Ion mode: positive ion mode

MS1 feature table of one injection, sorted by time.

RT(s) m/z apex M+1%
439 111.989 2.3e1 -
439 169.981 1.8e1 -
439 139.020 1.0e1 -
439 112.521 5.6e0 -
440 141.962 4.7e1 13
442 527.118 5.4e1 -
443 113.016 7.1e0 -
443 165.983 7.1e0 -
443 110.021 2.3e1 -
443 139.988 1.4e1 -
444 100.962 5.1e0 -
445 186.956 3.8e1 -
445 102.035 7.5e0 -
445 790.247 6.1e0 -
445 130.011 6.1e0 -
446 110.024 2.4e1 -
446 114.974 1.4e1 -
446 149.951 5.1e0 -
446 158.003 1.4e1 -
448 789.745 1.5e1 -
448 110.020 1.8e1 -
448 139.992 1.5e1 -
448 159.964 1.3e1 -
449 111.521 1.0e1 -
450 110.020 1.8e1 -
450 102.094 5.1e0 -
450 100.513 1.3e1 -
450 117.941 5.1e0 -
451 169.979 1.9e1 -
451 111.988 2.4e1 -
451 147.118 1.8e1 -
452 112.971 1.2e1 -
452 149.022 5.1e0 -
452 165.126 2.7e1 -
452 100.509 1.1e1 -
453 145.937 1.0e1 -
453 113.020 6.1e0 -
453 278.205 8.1e0 -
453 102.099 8.1e0 -
453 102.014 6.1e0 -
